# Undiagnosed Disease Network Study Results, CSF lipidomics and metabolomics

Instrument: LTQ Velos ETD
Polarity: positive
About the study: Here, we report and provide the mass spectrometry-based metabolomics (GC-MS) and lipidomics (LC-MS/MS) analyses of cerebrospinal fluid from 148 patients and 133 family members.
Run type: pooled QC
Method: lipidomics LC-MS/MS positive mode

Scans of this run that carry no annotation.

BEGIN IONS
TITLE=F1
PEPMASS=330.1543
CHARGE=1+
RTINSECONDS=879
145.1044 135
186.0581 220
258.0978 22
330.1553 999
END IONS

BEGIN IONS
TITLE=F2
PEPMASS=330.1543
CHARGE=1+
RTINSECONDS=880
130.0146 62
135.9104 71
145.1376 198
166.1216 65
173.1808 33
175.1245 34
181.0581 38
185.0412 49
186.0084 999
204.1972 51
207.1689 164
213.1339 42
215.0020 36
237.2954 75
238.2580 108
252.9369 53
254.2720 46
255.2294 155
256.2951 160
257.2740 31
258.0501 224
262.2179 43
267.1949 51
268.2784 243
269.2422 89
270.2967 487
272.3398 115
288.1437 35
288.7453 42
294.8921 57
311.3105 307
312.3027 224
313.1026 216
END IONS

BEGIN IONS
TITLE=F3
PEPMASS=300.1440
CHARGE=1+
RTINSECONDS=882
128.1543 78
156.8425 48
169.1530 39
177.1054 56
185.1173 138
198.1482 77
207.2392 91
212.7855 309
214.9890 83
216.2609 60
219.1764 34
226.0184 110
240.1813 192
241.2854 151
250.1867 37
265.2551 35
282.2597 233
283.2638 999
END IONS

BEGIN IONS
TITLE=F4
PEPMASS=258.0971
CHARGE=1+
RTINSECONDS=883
90.0919 37
112.0777 51
126.9484 36
129.0665 102
132.0775 77
136.1173 35
137.9954 77
167.9877 99
171.8672 31
184.1390 113
198.1855 101
199.0259 51
200.1198 46
201.1832 71
212.1708 110
214.0948 60
219.9026 135
239.2688 165
240.1269 679
241.1699 999
END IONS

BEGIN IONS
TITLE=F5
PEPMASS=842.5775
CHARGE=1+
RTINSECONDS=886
183.8915 119
341.4044 151
504.4695 212
531.0659 155
588.5991 130
657.6414 494
659.4911 293
663.3149 127
669.3397 114
722.2835 203
723.9775 123
726.2759 503
729.1205 239
734.4025 156
747.4534 189
751.3380 263
752.4642 164
757.1021 292
757.7490 333
781.6900 188
782.7200 454
784.1183 680
785.0685 836
789.2857 168
796.5674 171
797.6793 955
798.6756 629
804.1440 264
806.3170 999
807.3005 409
809.4549 149
810.7703 165
817.1147 145
824.5096 936
825.3962 689
833.5820 231
END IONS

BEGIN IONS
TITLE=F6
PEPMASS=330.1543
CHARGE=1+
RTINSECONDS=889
95.1311 74
123.0479 34
171.0000 49
178.1060 48
185.9588 999
187.0928 124
207.1424 172
211.1303 37
219.1941 33
236.1904 36
237.2860 83
238.1790 71
255.2356 52
256.1032 60
258.1419 258
262.0393 32
268.2117 212
270.2855 260
272.3145 166
273.3405 43
288.0058 32
294.1315 95
294.9554 73
311.2539 304
312.3811 375
313.2715 69
313.9444 39
321.7971 32
END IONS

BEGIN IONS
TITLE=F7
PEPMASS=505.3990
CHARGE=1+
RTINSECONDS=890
197.9417 56
275.7413 52
307.2997 73
319.2298 48
328.9993 87
371.1762 79
378.2991 62
383.3105 56
385.1452 122
387.0870 257
389.1206 110
390.0995 64
397.3036 106
402.1148 49
407.0320 79
413.1526 47
419.7619 50
421.1999 63
437.5146 250
443.3957 47
444.6713 57
445.3306 152
445.9969 62
447.1423 289
448.1003 75
449.2314 61
462.0737 77
463.0195 59
469.2407 398
470.3470 81
473.4342 85
487.2411 999
488.2214 483
492.8937 86
496.8174 668
497.5301 116
END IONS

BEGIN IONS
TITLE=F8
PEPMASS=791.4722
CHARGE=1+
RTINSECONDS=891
136.1196 34
142.0836 37
195.0419 192
321.3490 34
433.2709 999
439.1264 264
495.1899 401
612.9218 42
646.7576 37
733.4012 51
779.7579 42
782.8907 34
791.4700 198
END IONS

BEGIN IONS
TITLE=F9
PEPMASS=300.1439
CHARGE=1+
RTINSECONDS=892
93.0451 178
95.1046 52
100.1042 154
121.0979 43
128.1090 58
135.9076 43
137.1155 95
182.9017 97
195.2004 121
199.1306 108
206.1535 162
214.9459 98
227.2550 101
239.1955 81
240.1927 225
241.9945 84
244.2291 152
265.3015 76
282.1853 671
283.2654 999
END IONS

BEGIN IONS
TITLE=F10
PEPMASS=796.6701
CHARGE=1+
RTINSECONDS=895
182.0324 57
314.1263 119
369.1828 68
370.1891 123
440.1346 475
482.5064 174
496.1970 535
497.1997 37
614.6000 38
670.6628 999
END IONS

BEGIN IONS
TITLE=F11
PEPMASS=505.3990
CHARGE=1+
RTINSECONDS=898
206.1150 41
219.1978 54
267.2225 102
271.1628 49
300.0965 64
319.3071 85
353.3361 55
358.0564 61
361.1565 52
363.3350 77
364.7827 72
367.8742 59
373.2823 77
373.8929 53
385.1082 107
387.7608 109
389.3063 52
408.7513 46
415.1753 51
416.8148 52
420.7089 96
436.4583 41
443.0920 75
444.0254 60
445.2182 314
447.0331 176
448.1832 124
459.9906 60
461.1970 52
469.2769 165
470.2980 236
482.7028 42
487.2693 999
488.3142 235
489.2783 49
497.4809 135
END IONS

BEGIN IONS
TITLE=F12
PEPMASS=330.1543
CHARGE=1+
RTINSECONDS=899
73.0515 38
178.2232 45
186.1252 999
187.1697 46
207.0987 87
211.1898 30
213.1500 46
237.1878 53
239.0314 32
251.2846 39
255.2715 77
258.1331 183
268.2785 141
269.2665 84
271.0182 34
271.9579 60
273.0340 118
285.2203 42
288.8127 38
294.1762 115
311.3044 254
312.2152 273
313.2517 60
END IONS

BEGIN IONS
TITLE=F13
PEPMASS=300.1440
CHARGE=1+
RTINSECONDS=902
81.0049 30
113.0402 32
156.1380 30
168.0862 74
170.0792 37
188.0922 53
202.0703 41
211.1923 31
215.0273 56
226.2023 37
230.2061 31
240.0615 157
241.2902 49
242.0232 89
258.1406 115
265.0235 85
269.0779 90
282.1866 480
283.1969 999
END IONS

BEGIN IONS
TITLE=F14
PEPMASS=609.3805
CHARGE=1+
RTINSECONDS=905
221.0119 44
277.1705 46
301.1829 34
331.0637 77
345.3427 36
352.3756 33
363.1590 131
371.0812 41
399.1055 34
412.8743 43
419.1813 958
419.8239 51
424.4346 32
430.2508 50
451.0254 37
463.3267 47
471.4479 38
473.0984 71
475.2594 999
477.4584 55
489.1192 45
491.4470 40
492.5586 41
501.2065 31
531.1863 38
548.8168 52
551.0455 134
553.3116 270
571.0649 53
572.9315 166
574.0033 122
586.5344 77
590.5394 148
591.3035 239
592.3629 211
END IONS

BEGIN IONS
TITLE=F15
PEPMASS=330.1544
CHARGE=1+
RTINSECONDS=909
97.0592 42
133.1400 40
143.0429 31
145.1230 197
158.0852 38
166.1345 30
186.0421 999
186.9648 50
207.1900 64
224.1635 35
255.1782 95
256.2870 64
258.1313 196
262.2992 49
268.1761 199
269.1985 61
270.1281 281
270.9330 66
273.2135 44
294.1239 60
302.1956 47
313.2718 93
END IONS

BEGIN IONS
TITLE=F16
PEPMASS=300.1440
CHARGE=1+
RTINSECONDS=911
71.0698 49
106.1082 33
180.1126 52
184.1366 87
232.1652 102
238.0839 87
238.9669 39
239.8947 130
242.0996 141
243.1693 129
250.0865 72
257.9089 36
264.1526 39
268.0893 109
268.9321 35
271.2543 62
282.2083 628
283.2648 999
END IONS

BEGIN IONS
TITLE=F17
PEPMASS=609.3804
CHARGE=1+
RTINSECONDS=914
183.9832 98
221.1636 395
280.2370 125
284.1826 122
290.1718 82
325.3366 122
355.2369 185
359.7197 204
363.2357 217
380.3016 94
419.2714 478
429.4049 113
441.1403 104
463.4716 164
464.3111 138
467.2883 82
469.3048 134
473.2502 113
475.3688 436
489.0893 277
517.8733 86
519.1418 99
524.6518 208
546.7134 89
549.1092 158
549.8393 186
551.1992 660
551.8458 90
553.3606 359
573.0962 266
574.2136 201
587.3508 112
590.6267 313
591.4604 999
592.4223 996
600.1683 262
END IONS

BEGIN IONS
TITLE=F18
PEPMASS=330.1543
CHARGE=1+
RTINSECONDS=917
73.0584 76
136.1229 36
145.1865 301
186.0373 999
207.1433 116
213.1881 39
215.2511 39
219.1394 54
227.1942 36
229.1638 50
237.2804 273
255.2915 86
258.1199 214
269.7283 167
272.0745 126
273.1786 37
294.0977 48
311.2131 211
312.3608 334
313.2747 167
END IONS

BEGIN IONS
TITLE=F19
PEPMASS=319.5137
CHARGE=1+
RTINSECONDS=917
95.0920 332
108.0518 66
111.0859 257
127.1051 157
129.0299 45
133.1165 146
137.1015 54
146.9171 129
151.0559 575
153.1684 53
175.1942 56
176.0597 61
190.9780 266
201.1093 61
204.0714 52
219.2209 81
233.1073 73
243.0710 244
244.0640 53
255.3215 51
259.0075 215
260.1566 157
261.1023 152
261.8245 77
264.0239 48
270.7343 68
273.0474 69
275.2131 60
277.1349 107
278.1436 323
283.1737 69
288.0846 50
291.1907 52
301.2665 999
302.0161 115
310.2060 72
END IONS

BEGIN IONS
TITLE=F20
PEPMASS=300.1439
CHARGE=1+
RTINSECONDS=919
158.0739 64
191.1637 58
200.9937 46
206.2167 71
241.2625 49
242.0974 218
243.0399 140
282.2986 533
283.3029 999
END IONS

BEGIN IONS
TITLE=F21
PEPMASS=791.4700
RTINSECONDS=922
184.0741 31
439.1280 274
495.1904 649
496.1931 58
607.4109 999
608.4154 194
733.4195 287
734.4214 56
791.4664 166
END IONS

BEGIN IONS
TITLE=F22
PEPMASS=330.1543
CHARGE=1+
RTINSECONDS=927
73.1038 111
131.0043 34
145.1710 330
171.0300 31
175.1679 48
186.1338 999
197.1242 37
207.2482 166
245.1594 32
255.2720 73
258.1729 247
261.8479 42
267.1485 38
270.3132 324
272.1682 42
272.8494 55
294.1059 55
296.1920 55
301.2843 36
312.2828 349
313.2513 141
END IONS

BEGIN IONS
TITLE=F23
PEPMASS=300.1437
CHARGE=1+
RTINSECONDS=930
71.0364 42
136.0796 76
162.1618 40
169.0450 55
181.7996 53
185.7858 37
206.0769 31
226.2747 104
232.0357 130
240.2594 54
242.1717 63
252.8679 89
254.1160 111
256.1931 44
257.0112 56
270.0809 41
282.2865 425
283.2988 999
291.3133 146
END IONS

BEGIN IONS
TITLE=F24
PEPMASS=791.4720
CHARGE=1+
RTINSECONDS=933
201.0523 75
219.9412 66
283.8410 66
386.0096 55
439.1297 168
439.4962 72
481.9081 64
495.1895 415
510.2625 104
595.1008 66
607.4114 541
611.2465 67
705.6683 66
745.4836 68
791.4651 999
END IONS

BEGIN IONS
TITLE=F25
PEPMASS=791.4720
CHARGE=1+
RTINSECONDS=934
405.1971 102
510.1319 110
592.4442 37
606.5106 113
665.4957 32
673.5601 32
675.0906 71
731.4870 72
732.5026 96
733.3675 999
745.5231 55
754.9981 72
771.2254 31
773.5237 151
774.4731 157
END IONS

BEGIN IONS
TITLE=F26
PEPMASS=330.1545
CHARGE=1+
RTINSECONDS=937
186.0780 999
187.0460 80
207.1579 102
229.2006 36
230.0346 31
237.2985 101
238.0736 53
242.2455 34
254.1486 42
255.1694 63
256.3244 93
258.1853 173
267.2359 57
268.2326 130
269.2516 54
270.2257 346
272.0816 98
272.9043 65
274.2684 39
284.3466 31
295.0688 95
302.1922 80
311.2629 136
312.3172 372
313.1644 205
END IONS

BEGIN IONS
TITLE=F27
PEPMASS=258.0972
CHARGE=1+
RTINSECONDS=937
72.0081 55
90.0316 140
97.0153 236
121.0923 67
125.0794 525
128.0660 155
133.9814 57
141.0875 89
146.1268 134
148.1601 241
165.0975 189
183.1931 731
196.0538 286
199.1609 98
200.1250 178
201.2390 87
212.1635 305
214.9733 96
216.8346 136
219.1661 240
240.2686 999
241.1736 905
END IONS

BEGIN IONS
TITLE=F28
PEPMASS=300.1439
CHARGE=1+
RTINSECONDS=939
114.9412 60
133.1166 67
145.1192 84
173.1721 88
185.8268 207
198.1876 179
212.1109 99
215.1999 100
217.0757 91
232.2098 86
242.1811 107
243.1035 117
257.2938 79
264.9849 193
270.0851 138
282.2362 661
283.3186 999
END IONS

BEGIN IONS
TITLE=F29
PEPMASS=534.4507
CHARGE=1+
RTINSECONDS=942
131.1065 14
133.0756 23
143.9109 14
159.1788 45
186.1087 79
191.1015 225
192.1222 21
216.9165 15
218.1992 123
219.2276 14
250.2128 281
251.1535 57
268.1869 75
347.3575 15
359.1798 14
364.2474 16
379.2852 16
382.3747 75
412.9579 16
415.3696 14
416.2225 16
417.0195 19
418.1017 34
419.0697 23
474.1904 50
475.3819 56
476.1160 42
476.9572 38
486.0328 14
498.0446 34
499.1579 94
516.3940 63
517.2429 104
525.3624 44
526.3621 44
534.4579 999
END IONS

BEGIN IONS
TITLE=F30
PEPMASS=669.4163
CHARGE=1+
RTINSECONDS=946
137.9075 171
137.9775 161
144.0366 180
243.9090 202
281.0420 195
300.9654 208
369.1805 504
443.1660 190
499.2383 999
555.3000 861
557.2061 324
613.2688 715
END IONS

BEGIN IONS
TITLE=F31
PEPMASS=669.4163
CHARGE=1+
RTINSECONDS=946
313.0186 54
320.9284 34
369.1474 81
499.3191 47
557.3428 64
597.6597 40
611.2363 825
612.2601 83
613.2881 999
630.9933 42
633.1166 73
633.7890 51
635.2920 40
642.6893 42
649.8615 48
651.1955 205
652.4446 87
654.3014 53
659.6254 63
660.8855 119
663.1238 48
END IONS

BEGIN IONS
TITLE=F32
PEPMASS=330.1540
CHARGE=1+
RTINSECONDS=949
73.0134 18
81.0901 22
106.0951 12
186.0753 299
197.1002 11
207.1510 50
244.7359 24
254.1648 11
255.2610 10
256.2222 16
258.0235 32
268.3313 62
272.2942 39
274.0728 16
286.2755 10
288.1811 13
291.3167 11
293.9544 14
302.0476 20
312.2416 65
313.1195 28
330.1576 999
END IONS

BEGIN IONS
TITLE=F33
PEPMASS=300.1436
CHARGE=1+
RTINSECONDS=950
91.1060 56
111.0611 52
180.1006 126
190.2408 228
199.0525 89
225.0148 92
226.9513 109
236.1946 44
239.1532 68
240.0452 193
243.1301 110
254.0987 31
264.3197 38
283.2937 999
285.0857 149
END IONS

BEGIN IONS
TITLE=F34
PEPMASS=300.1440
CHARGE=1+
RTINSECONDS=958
98.9355 59
123.0471 61
147.0735 223
155.1853 76
214.2657 175
222.9645 52
226.2632 325
232.1974 109
240.1979 44
244.2214 129
265.1423 81
269.9567 170
272.3329 197
283.2192 999
283.9246 81
END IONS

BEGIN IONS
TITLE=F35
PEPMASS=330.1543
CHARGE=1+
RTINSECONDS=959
110.8410 34
121.0199 37
145.1716 306
167.0784 69
172.1719 38
175.1616 45
186.0294 999
186.9326 119
207.1364 124
238.1165 34
255.2669 83
256.1970 126
257.9491 277
258.9974 40
267.2092 74
268.3086 608
270.2606 268
271.2239 81
274.1420 73
287.2902 82
288.1097 63
292.1879 51
295.1069 64
302.2221 37
311.2826 359
312.1518 333
313.1094 222
END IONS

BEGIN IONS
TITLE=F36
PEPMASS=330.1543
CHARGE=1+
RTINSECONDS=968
145.0368 274
166.9673 41
186.0169 999
187.0522 38
203.1246 34
207.2153 88
209.9880 57
215.1212 49
237.2642 74
246.2675 34
255.1772 110
256.2786 151
258.0653 243
258.8627 72
268.2760 296
269.1275 124
270.2583 387
272.1358 95
272.9442 67
274.1803 33
288.3619 42
289.2942 49
294.1616 52
295.1432 31
312.3289 267
313.1573 63
END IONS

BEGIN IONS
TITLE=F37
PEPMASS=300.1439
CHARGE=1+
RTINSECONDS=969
112.9536 48
123.0722 109
187.1548 50
198.7920 37
204.1964 50
212.1146 49
215.1136 38
239.9598 148
243.1980 53
254.0929 35
256.1125 64
257.0321 67
257.9806 54
282.1734 999
283.1916 371
283.8391 32
285.2454 37
END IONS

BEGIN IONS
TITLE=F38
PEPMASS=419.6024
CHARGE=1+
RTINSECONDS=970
100.1119 999
119.1289 111
END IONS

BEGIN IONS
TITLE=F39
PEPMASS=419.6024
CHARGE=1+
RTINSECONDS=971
100.0970 999
119.1406 45
275.1805 37
END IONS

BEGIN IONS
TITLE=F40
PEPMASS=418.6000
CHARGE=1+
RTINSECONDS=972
101.1064 861
344.7411 999
362.0765 35
404.2056 34
END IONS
